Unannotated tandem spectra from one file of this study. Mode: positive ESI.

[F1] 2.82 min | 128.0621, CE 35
128.0622 : 100
88.0763 : 14
84.9612 : 6
81.0714 : 6
112.0771 : 4
86.0977 : 4

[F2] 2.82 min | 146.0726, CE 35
121.9664 : 100
146.0727 : 94
123.9646 : 67
62.9299 : 25
117.0702 : 19
84.9613 : 12
64.9286 : 12
131.0493 : 12
103.0550 : 7
103.9574 : 4
105.0714 : 4
122.9711 : 2

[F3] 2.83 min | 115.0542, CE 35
115.0545 : 100
71.0298 : 95
74.0975 : 47
80.0354 : 38
69.0708 : 27
72.0821 : 26
72.0291 : 20
79.0555 : 17
70.0664 : 8

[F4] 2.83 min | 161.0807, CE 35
133.0648 : 100
134.0681 : 11
120.0573 : 4
105.0703 : 3
146.0726 : 2
119.0493 : 2
107.0495 : 2

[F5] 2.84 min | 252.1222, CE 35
72.0815 : 100
252.1229 : 15
179.0703 : 6
73.0848 : 5
177.0545 : 2

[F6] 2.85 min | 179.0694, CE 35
56.9657 : 100
97.9919 : 38
116.0023 : 28
179.0723 : 24
73.0298 : 20
89.0611 : 12
59.0504 : 12
111.9695 : 8
88.0228 : 7

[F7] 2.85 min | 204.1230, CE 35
160.0756 : 100
161.0790 : 24
58.0660 : 15
202.0862 : 11
132.0808 : 4
115.0544 : 3
87.0446 : 2

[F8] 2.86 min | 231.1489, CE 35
86.0970 : 100
87.1008 : 5

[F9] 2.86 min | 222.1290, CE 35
222.1288 : 100
113.9640 : 28
159.9692 : 22
84.0815 : 22
141.9586 : 18
87.0449 : 15
98.0973 : 14
151.0554 : 14
123.0620 : 13
149.0231 : 10
131.9751 : 9
90.9777 : 7
149.0253 : 5
72.9385 : 4

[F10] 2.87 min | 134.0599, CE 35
134.0600 : 100
71.0298 : 16
73.0663 : 11
106.0659 : 7

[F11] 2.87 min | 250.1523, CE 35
58.0660 : 100
248.1472 : 39
59.0693 : 29
161.0791 : 26
203.0895 : 20
160.0756 : 14
204.0921 : 4
162.0820 : 4
202.0862 : 4

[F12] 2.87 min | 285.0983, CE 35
285.1055 : 100

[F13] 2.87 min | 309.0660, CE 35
203.1177 : 100
269.1259 : 83
245.1282 : 54
227.1190 : 47
309.0665 : 47
267.0554 : 25
285.0713 : 14
204.1227 : 11
202.1120 : 6
160.0773 : 6
269.0561 : 6

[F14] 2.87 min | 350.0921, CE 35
203.1178 : 100
309.0656 : 83
245.1283 : 57
267.0550 : 33
311.0639 : 32
285.0658 : 20
310.0690 : 15
269.0532 : 13
204.1210 : 10
246.1316 : 8
202.1129 : 8
266.0518 : 8
160.0757 : 5
287.0634 : 5

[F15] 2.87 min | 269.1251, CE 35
269.1263 : 100
227.1155 : 76
228.1196 : 18

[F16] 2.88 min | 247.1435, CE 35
58.0660 : 100
160.0756 : 34
247.1440 : 32
202.0861 : 18
84.9607 : 5
59.0694 : 5
161.0796 : 4
203.0893 : 3
59.0504 : 3
202.0891 : 2
143.9988 : 2

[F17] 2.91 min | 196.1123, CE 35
196.1134 : 100
89.0604 : 67
113.9640 : 47
130.0168 : 30
128.0195 : 24
131.9759 : 21
133.0875 : 15
73.0297 : 13
137.0976 : 6
135.0622 : 6

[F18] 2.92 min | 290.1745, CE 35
290.1748 : 100
119.0872 : 32
90.9781 : 24
70.0662 : 13
112.1130 : 13
147.1180 : 7

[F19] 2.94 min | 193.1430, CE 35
128.0193 : 100
130.0167 : 24
146.0298 : 22
129.0220 : 19
100.0248 : 17
110.0089 : 13
89.0603 : 8
105.0036 : 8
86.9933 : 8
59.0499 : 7
82.0144 : 6
151.0363 : 5
147.0309 : 5
148.0277 : 4

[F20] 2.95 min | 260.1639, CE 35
260.1643 : 100
90.9772 : 91
189.0913 : 43
121.0664 : 41
72.0815 : 38
105.0351 : 33
107.0506 : 29
143.0873 : 27
131.0506 : 25
126.1294 : 22

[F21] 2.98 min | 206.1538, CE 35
84.9602 : 100
143.9967 : 33
102.9706 : 18
125.9863 : 17
206.1537 : 13
120.9809 : 4
162.0072 : 4

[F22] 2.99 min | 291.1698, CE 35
72.0816 : 100
190.0884 : 14
232.0997 : 8

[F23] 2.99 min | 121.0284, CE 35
79.0185 : 100
88.0238 : 69
56.9661 : 23
70.0138 : 20

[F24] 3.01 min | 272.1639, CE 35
272.1643 : 100
159.0805 : 51
112.1135 : 11
159.0463 : 9
70.0665 : 5

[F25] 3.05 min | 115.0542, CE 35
115.0546 : 100
71.0298 : 45
74.0975 : 22
80.0350 : 19
72.0819 : 12
69.0713 : 8
96.0823 : 7
113.0722 : 6
72.0292 : 6
98.0979 : 6
62.0251 : 3

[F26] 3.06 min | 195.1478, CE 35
193.1417 : 100
135.0999 : 40
134.0968 : 15
118.0735 : 10
117.0700 : 4
136.1033 : 4
175.1313 : 2

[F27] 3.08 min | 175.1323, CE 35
173.0788 : 100
125.0032 : 31
149.0233 : 26
117.0713 : 20
106.9934 : 15
91.0554 : 9
175.1329 : 8

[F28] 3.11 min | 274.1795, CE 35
274.1802 : 100
159.0805 : 88
114.1283 : 31
112.1139 : 22
161.0620 : 10
160.0848 : 7
72.0821 : 6

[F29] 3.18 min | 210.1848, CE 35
84.9603 : 100
143.9969 : 24
84.0814 : 22
102.9707 : 17
125.9865 : 12
88.9532 : 10
210.1855 : 5
59.0500 : 4
120.9812 : 4
85.9646 : 4
162.0073 : 3
87.0447 : 3
147.9917 : 3
145.0010 : 2

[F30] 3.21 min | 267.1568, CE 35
98.9847 : 100
72.0816 : 87
59.0504 : 14

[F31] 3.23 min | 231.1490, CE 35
72.0816 : 100
231.1498 : 29
172.0782 : 13

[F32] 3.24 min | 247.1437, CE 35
72.0815 : 100
84.9603 : 52
59.0504 : 39
143.9987 : 17
188.0721 : 9
90.9779 : 9

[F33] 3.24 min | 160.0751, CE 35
160.0756 : 100
72.0815 : 99
84.9604 : 69
90.9773 : 50
95.0861 : 50
158.0983 : 32

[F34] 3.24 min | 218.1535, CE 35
218.1541 : 100
155.0724 : 60
173.0834 : 46
111.0444 : 41
91.0548 : 35
147.0826 : 19
101.0612 : 16
83.0508 : 14
112.1136 : 12
129.0565 : 11
119.0869 : 9
70.0663 : 5

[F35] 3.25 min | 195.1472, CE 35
193.1417 : 100
175.1312 : 44
118.0735 : 14
92.0581 : 11
91.0548 : 9
176.1346 : 6
117.0702 : 6
133.0843 : 5
130.0733 : 4
106.0736 : 4
120.0760 : 4
116.0577 : 3
158.1047 : 3
105.0702 : 2

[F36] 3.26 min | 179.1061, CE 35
56.9657 : 100
97.9924 : 38
116.0022 : 22
151.0758 : 20
59.0502 : 18
73.0298 : 13
164.0853 : 13
120.0823 : 10
121.0666 : 10
89.0611 : 10
111.9693 : 6
121.1021 : 6
179.1082 : 5
149.0247 : 5

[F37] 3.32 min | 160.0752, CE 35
72.0815 : 100
84.9612 : 76
95.0862 : 75
90.9771 : 73
160.0779 : 69
158.0985 : 46
72.0457 : 20

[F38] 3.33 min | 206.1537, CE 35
84.9603 : 100
143.9968 : 33
102.9707 : 17
125.9864 : 17
206.1539 : 13
120.9810 : 5
162.0072 : 5

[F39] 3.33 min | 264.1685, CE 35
72.0815 : 100
262.1629 : 37
73.0848 : 36
161.0791 : 23
203.0896 : 16
160.0756 : 12
202.0861 : 4
162.0818 : 3
204.0922 : 3

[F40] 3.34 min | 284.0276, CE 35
212.9547 : 100
214.9526 : 92
284.0280 : 22
213.9612 : 11

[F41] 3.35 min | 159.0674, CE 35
132.0807 : 100
115.0546 : 51
90.9781 : 23

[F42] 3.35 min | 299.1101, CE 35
89.0608 : 100
232.9314 : 70

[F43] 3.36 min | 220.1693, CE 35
220.1695 : 100
90.9771 : 24
87.0455 : 13
162.1292 : 11

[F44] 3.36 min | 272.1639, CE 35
272.1646 : 100
177.0572 : 36
256.1744 : 21
112.1131 : 16
208.9561 : 11
159.0450 : 10
254.1564 : 9

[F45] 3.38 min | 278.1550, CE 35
149.0234 : 100
57.0708 : 11
278.1545 : 11
239.0926 : 9
150.0286 : 5
207.0819 : 5
72.0821 : 4
123.0257 : 3
205.0886 : 3

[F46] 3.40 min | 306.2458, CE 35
100.1130 : 100
306.2465 : 80
159.1509 : 34
98.9856 : 30
142.1243 : 28
213.1801 : 23
151.0764 : 15
140.1444 : 14
101.0608 : 13

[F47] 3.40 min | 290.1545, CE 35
123.0258 : 100
290.1546 : 84
90.9780 : 54
72.0820 : 34

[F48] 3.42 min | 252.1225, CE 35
72.0816 : 100
204.1023 : 14
59.0500 : 11
98.9849 : 8
193.0887 : 7
221.0841 : 6
101.0613 : 6
203.0966 : 5
73.0855 : 5
234.1157 : 4

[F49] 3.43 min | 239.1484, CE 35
72.0815 : 100
159.0680 : 28
239.1503 : 10
89.0612 : 9
189.1093 : 7
59.0504 : 6
60.0822 : 6
103.0770 : 6
73.0855 : 6
210.1151 : 5
92.1172 : 3

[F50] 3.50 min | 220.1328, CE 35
220.1333 : 100
87.0452 : 33
90.9778 : 28
165.0929 : 15
177.0935 : 13

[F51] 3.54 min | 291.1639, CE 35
289.1730 : 100
87.0933 : 95
107.0873 : 79
123.0808 : 69

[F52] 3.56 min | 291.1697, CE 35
259.1440 : 100
217.1331 : 48
216.1293 : 31

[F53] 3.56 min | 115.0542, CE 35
74.0972 : 100
71.0299 : 85
72.0816 : 56
113.0724 : 35
98.0979 : 33
80.0359 : 32
69.0712 : 31
96.0821 : 28
115.0557 : 17
113.1087 : 16
79.0557 : 15

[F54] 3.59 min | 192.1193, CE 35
128.0195 : 100
192.1185 : 52
146.0299 : 21
129.0205 : 17
100.0249 : 16
109.0452 : 15
110.0091 : 14
130.0169 : 14
149.0762 : 10
59.0500 : 10
105.0038 : 7
86.9933 : 7
82.0145 : 6
150.0707 : 6

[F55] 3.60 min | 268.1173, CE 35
98.9846 : 100
179.0706 : 39
208.0764 : 27
179.0364 : 25

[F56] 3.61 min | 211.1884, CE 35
84.0814 : 100
84.9603 : 36
88.9531 : 28
88.0763 : 11
143.9968 : 9
59.0500 : 6
147.9903 : 5
85.0856 : 5
106.9638 : 5
86.9572 : 5
102.9718 : 4
211.1917 : 4
87.0455 : 4
86.9654 : 3

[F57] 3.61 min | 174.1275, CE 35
174.1277 : 100
125.0041 : 31

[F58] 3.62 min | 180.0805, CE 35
167.0503 : 100
139.0554 : 12
56.9661 : 8
151.0576 : 5

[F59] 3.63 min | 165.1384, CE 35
84.9604 : 100
102.9708 : 14
165.1387 : 12
125.9882 : 5
143.9986 : 4
69.0462 : 4
59.0505 : 3
100.0259 : 3
120.9826 : 3
87.0453 : 3

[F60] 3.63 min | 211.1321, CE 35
84.9604 : 100
211.1322 : 85
88.9532 : 70
149.0762 : 63
109.0452 : 52
166.1028 : 28
150.0732 : 25
143.9987 : 22
192.1193 : 19
88.0763 : 17
181.0895 : 17
102.9707 : 16
147.9899 : 16
106.9640 : 13

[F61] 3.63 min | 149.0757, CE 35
149.0762 : 100
109.0453 : 65
128.0195 : 48
89.0604 : 27
123.9648 : 26
100.0249 : 19
135.0482 : 16
133.0453 : 12
146.0318 : 9
105.0049 : 8
86.9943 : 7
124.9790 : 6
82.0153 : 6
110.0101 : 6

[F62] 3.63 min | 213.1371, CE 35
211.1322 : 100
150.0800 : 10
110.0499 : 6
167.1062 : 5
109.0452 : 5
211.1040 : 4
182.0933 : 3
151.0766 : 3
149.0762 : 3
166.1017 : 2
193.1217 : 2

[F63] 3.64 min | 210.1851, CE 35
84.9603 : 100
84.0814 : 32
143.9968 : 27
102.9706 : 18
125.9864 : 13
210.1851 : 9
88.9531 : 9
120.9811 : 5
59.0500 : 4
162.0074 : 4
147.9917 : 3
85.9646 : 3
86.9563 : 3
87.0447 : 2

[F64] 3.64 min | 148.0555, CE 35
123.9645 : 100
109.0452 : 89
148.0576 : 42
64.9281 : 18
135.0479 : 17
133.0450 : 12
124.9787 : 11
123.0607 : 8
73.0654 : 8
129.0717 : 6
105.9555 : 6
59.0504 : 4
126.9769 : 4
134.0541 : 4

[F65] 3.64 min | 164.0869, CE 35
100.0249 : 100
150.0713 : 77
118.0352 : 53
59.0501 : 38
164.0873 : 36
89.0612 : 23
109.0463 : 23
82.0153 : 22
87.0453 : 19
149.0769 : 14
102.0233 : 11
147.0617 : 10
101.0267 : 10
124.0567 : 9

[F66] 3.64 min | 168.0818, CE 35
84.9603 : 100
102.9707 : 14
128.0194 : 9
168.0820 : 7
166.1029 : 6
125.9867 : 5
143.9989 : 4
89.0603 : 4
146.0316 : 2
151.0978 : 2

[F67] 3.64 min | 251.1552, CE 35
210.1283 : 100
211.1317 : 16
149.0758 : 10
109.0449 : 9
166.1023 : 5
150.0702 : 4
181.0893 : 3
165.0945 : 2
192.1180 : 2

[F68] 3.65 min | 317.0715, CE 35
294.0568 : 100
212.1116 : 66
261.0234 : 52
296.0541 : 39
276.0460 : 26
259.0063 : 23
292.0403 : 21
263.0201 : 20
295.0593 : 14
246.0029 : 11
212.1083 : 10
277.0220 : 10
123.9836 : 9
278.0443 : 9

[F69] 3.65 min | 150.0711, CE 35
128.0195 : 100
89.0603 : 73
100.0249 : 39
150.0733 : 36
146.0319 : 29
109.0452 : 28
105.0037 : 21
118.0353 : 20
86.9934 : 14
110.0090 : 12
82.0146 : 12
129.0206 : 10
134.0619 : 7
73.0661 : 7

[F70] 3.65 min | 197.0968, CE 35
169.0660 : 100
197.0973 : 37
182.0740 : 28
139.0556 : 17
170.0697 : 11
109.0455 : 9
74.0972 : 8
167.0501 : 7
89.0605 : 6
125.0032 : 5
182.0765 : 5
113.9644 : 5
165.0708 : 4
167.0526 : 4

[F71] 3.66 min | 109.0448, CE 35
109.0452 : 100
67.0556 : 6
83.0307 : 5
81.0713 : 2

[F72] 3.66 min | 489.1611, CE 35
294.0567 : 100
261.0230 : 53
212.1081 : 53
296.0543 : 29
276.0459 : 27
292.0403 : 24
259.0063 : 20
263.0203 : 15
295.0591 : 13
489.1628 : 13
277.0211 : 9
245.9986 : 8
262.0302 : 7
278.0449 : 7

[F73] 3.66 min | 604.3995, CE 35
197.0972 : 100
169.0682 : 53
214.1243 : 28
182.0759 : 9

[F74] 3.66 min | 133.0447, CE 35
133.0449 : 100
71.0304 : 28
90.9779 : 13

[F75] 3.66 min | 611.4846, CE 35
611.4861 : 100
100.1128 : 71
142.1241 : 27
210.1512 : 26
209.1674 : 22
91.0587 : 21
182.1563 : 13

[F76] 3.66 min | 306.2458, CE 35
100.1129 : 100
306.2466 : 81
159.1510 : 39
98.9856 : 37
142.1241 : 33
213.1803 : 29
209.1667 : 24
151.0769 : 23
140.1444 : 17
227.1782 : 17
57.0711 : 17
92.1176 : 14
83.0867 : 13

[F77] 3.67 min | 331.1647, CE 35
86.0971 : 100
98.9846 : 38
331.1648 : 24
160.0757 : 22
258.0768 : 14
90.9777 : 5
87.1010 : 5

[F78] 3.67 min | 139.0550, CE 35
139.0555 : 100
109.0452 : 30
91.0549 : 13
56.9657 : 12
96.0377 : 7
105.0339 : 6
124.0335 : 5
95.0506 : 4
95.0871 : 4
77.0401 : 3
113.0410 : 3
83.0300 : 2
98.9857 : 2

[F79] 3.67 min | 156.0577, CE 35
141.0346 : 100
156.0581 : 64
111.0920 : 27
58.0660 : 15
56.9657 : 11
109.1026 : 10
97.0662 : 10
113.9652 : 10
114.0929 : 10
139.0770 : 9
142.0414 : 8
111.0820 : 8
72.9384 : 7
95.0870 : 7

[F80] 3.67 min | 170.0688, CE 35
139.0554 : 100
109.0454 : 29
140.0605 : 12
141.0732 : 11
91.0558 : 10
170.0717 : 9
126.0491 : 7
167.0631 : 7
89.0720 : 5
105.0346 : 4
96.0383 : 4

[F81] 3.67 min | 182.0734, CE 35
167.0503 : 100
182.0739 : 73
113.9641 : 22
139.0553 : 13
168.0538 : 11
98.9857 : 6
131.9760 : 5
167.0299 : 5
141.9609 : 4
151.0575 : 4
159.9715 : 4
123.0822 : 3

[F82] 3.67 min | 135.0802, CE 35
91.0547 : 100
73.0656 : 92
135.0824 : 83
71.0304 : 50

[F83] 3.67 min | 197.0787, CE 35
169.0660 : 100
182.0739 : 27
139.0555 : 12
170.0696 : 11
109.0452 : 8
167.0502 : 5
165.0711 : 5
183.0774 : 3
156.0581 : 3
141.0710 : 3
135.0805 : 2

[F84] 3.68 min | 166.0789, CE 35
84.9604 : 100
102.9708 : 13
109.0452 : 6
139.0556 : 5
125.9865 : 4
166.0793 : 4
143.9973 : 4
89.0605 : 3
91.0548 : 3
120.9813 : 3
135.0606 : 2
111.0610 : 2

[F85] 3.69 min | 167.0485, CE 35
84.9603 : 100
139.0553 : 81
109.0452 : 18
167.0524 : 13
102.9719 : 12
141.0729 : 10
89.0604 : 6
91.0557 : 6
126.0478 : 5
128.0212 : 5
165.0737 : 4
143.9988 : 4
125.9880 : 4
105.0350 : 3

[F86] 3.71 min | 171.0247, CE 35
89.0715 : 100
72.0451 : 67
171.0251 : 36
83.0862 : 20
128.0195 : 16
88.9533 : 14
105.0350 : 12
148.9790 : 8
130.0184 : 8
97.0092 : 7
55.0556 : 7
129.0220 : 6
109.1026 : 6
148.0199 : 6

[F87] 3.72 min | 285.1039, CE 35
171.0253 : 100
285.1047 : 10
172.0288 : 10
105.0340 : 5
171.0049 : 4

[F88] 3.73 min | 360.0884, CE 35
294.0576 : 100
212.1082 : 73
261.0235 : 56
360.0895 : 49
296.0549 : 36
292.0453 : 31
259.0110 : 25
276.0506 : 24
263.0252 : 23
277.0223 : 11
149.0250 : 10
295.0638 : 9

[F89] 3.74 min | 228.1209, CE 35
228.1197 : 100
90.9782 : 35
127.0372 : 13
167.0685 : 10
168.0638 : 5

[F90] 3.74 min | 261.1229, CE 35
261.1234 : 100
246.0999 : 52
90.9773 : 24
229.0974 : 19
247.1072 : 8
245.0968 : 7

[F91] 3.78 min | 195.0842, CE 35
146.0601 : 100
176.0706 : 36
130.0169 : 32
118.0655 : 20
89.0604 : 19
129.0222 : 13
147.0634 : 12
113.9640 : 9
128.0210 : 8
147.0459 : 7
148.0295 : 6
131.9745 : 6
59.0500 : 6
177.0572 : 5
